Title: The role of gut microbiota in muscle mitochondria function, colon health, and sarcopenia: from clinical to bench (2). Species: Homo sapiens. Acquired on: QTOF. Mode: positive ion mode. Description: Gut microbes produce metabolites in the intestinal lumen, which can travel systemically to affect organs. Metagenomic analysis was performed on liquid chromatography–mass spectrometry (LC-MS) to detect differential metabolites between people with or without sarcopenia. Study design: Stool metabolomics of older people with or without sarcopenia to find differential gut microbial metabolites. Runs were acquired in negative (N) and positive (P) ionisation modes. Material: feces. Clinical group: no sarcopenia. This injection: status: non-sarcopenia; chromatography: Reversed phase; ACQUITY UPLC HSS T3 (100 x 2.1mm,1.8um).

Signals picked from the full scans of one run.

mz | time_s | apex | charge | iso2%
283.1 | 92 | 4.5e2 | - | -
249.1 | 92 | 3.4e2 | - | -
127.0 | 92 | 3.3e2 | - | -
309.1 | 92 | 2.5e2 | - | -
190.9 | 92 | 1.8e3 | - | -
219.1 | 92 | 9.9e2 | - | -
302.2 | 92 | 6.3e2 | - | -
141.0 | 92 | 6.2e2 | - | -
206.0 | 92 | 6.0e2 | - | -
247.1 | 92 | 4.6e2 | - | -
213.1 | 93 | 1.2e3 | - | -
227.1 | 93 | 1.2e3 | - | -
78.0 | 93 | 3.4e2 | - | -
102.0 | 93 | 2.3e3 | - | -
191.0 | 93 | 4.6e2 | - | -
346.2 | 93 | 4.0e2 | - | -
128.0 | 93 | 3.5e2 | - | -
245.2 | 94 | 1.4e3 | - | -
237.1 | 94 | 4.9e2 | - | -
123.0 | 94 | 4.9e2 | - | -
273.0 | 94 | 2.7e2 | - | -
71.1 | 94 | 1.1e3 | - | -
143.0 | 94 | 9.5e2 | - | -
71.0 | 94 | 8.6e2 | - | -
282.1 | 94 | 5.6e2 | - | -
285.1 | 94 | 4.3e2 | - | -
124.0 | 94 | 3.5e2 | - | -
337.2 | 94 | 3.1e2 | - | -
153.0 | 95 | 1.5e3 | - | -
83.0 | 95 | 1.4e3 | - | -
243.1 | 95 | 1.1e3 | - | -
251.1 | 95 | 5.6e2 | - | -
238.1 | 95 | 5.3e2 | - | -
127.1 | 95 | 5.3e2 | - | -
402.2 | 95 | 3.9e2 | - | -
343.2 | 95 | 2.9e2 | - | -
183.1 | 95 | 1.2e3 | - | -
283.2 | 95 | 7.3e2 | - | -
141.0 | 95 | 6.5e2 | - | -
290.1 | 95 | 6.3e2 | - | -
271.2 | 95 | 4.2e2 | - | -
188.1 | 95 | 3.1e2 | - | -
138.1 | 96 | 7.8e2 | - | -
193.0 | 96 | 6.2e2 | - | -
133.9 | 96 | 2.5e2 | - | -
224.1 | 96 | 1.3e3 | - | -
212.1 | 96 | 1.1e3 | - | -
270.1 | 96 | 1.1e3 | - | -
216.1 | 96 | 1.1e3 | - | -
187.1 | 96 | 1.0e3 | - | -
267.1 | 96 | 9.0e2 | - | -
294.1 | 96 | 7.8e2 | 1 | -
322.2 | 96 | 6.5e2 | - | -
239.1 | 96 | 6.3e2 | - | -
341.2 | 96 | 3.3e2 | - | -
207.1 | 96 | 2.7e2 | - | -
71.1 | 97 | 9.9e2 | - | -
181.1 | 97 | 8.1e2 | - | -
314.2 | 97 | 6.4e2 | - | -
240.1 | 97 | 6.0e2 | - | -
280.1 | 97 | 4.4e2 | - | -
382.1 | 97 | 4.1e2 | - | -
105.0 | 97 | 3.9e2 | - | -
114.1 | 97 | 3.0e2 | - | -
257.1 | 97 | 1.7e3 | - | -
298.1 | 97 | 1.0e3 | - | -
159.1 | 97 | 6.1e2 | - | -
180.1 | 97 | 5.2e2 | - | -
151.1 | 97 | 5.2e2 | - | -
271.1 | 97 | 5.0e2 | - | -
126.0 | 97 | 4.5e2 | - | -
335.1 | 97 | 4.2e2 | - | -
222.1 | 97 | 4.0e2 | - | -
228.1 | 97 | 2.7e2 | - | -
214.1 | 98 | 1.3e3 | - | -
85.1 | 98 | 6.4e2 | - | -
174.1 | 98 | 1.2e3 | - | -
208.1 | 98 | 5.2e2 | - | -
300.1 | 98 | 3.5e2 | - | -
69.5 | 98 | 3.1e2 | - | -
61.5 | 98 | 3.0e2 | - | -
261.1 | 98 | 2.6e2 | - | -
215.1 | 99 | 1.4e3 | - | -
202.1 | 99 | 9.0e2 | - | -
373.2 | 99 | 8.2e2 | - | -
359.2 | 99 | 4.8e2 | - | -
112.0 | 99 | 4.5e2 | - | -
481.2 | 99 | 4.1e2 | - | -
128.1 | 99 | 3.2e2 | - | -
228.0 | 99 | 2.8e2 | - | -
158.0 | 99 | 8.6e2 | - | -
181.1 | 99 | 5.7e2 | - | -
277.1 | 99 | 3.8e2 | - | -
163.1 | 99 | 3.1e2 | - | -
236.1 | 100 | 3.7e2 | - | -
186.1 | 100 | 3.2e2 | - | -
173.0 | 100 | 1.9e3 | - | -
260.2 | 100 | 1.8e3 | - | -
221.1 | 100 | 5.0e2 | - | -
129.0 | 100 | 4.2e2 | - | -
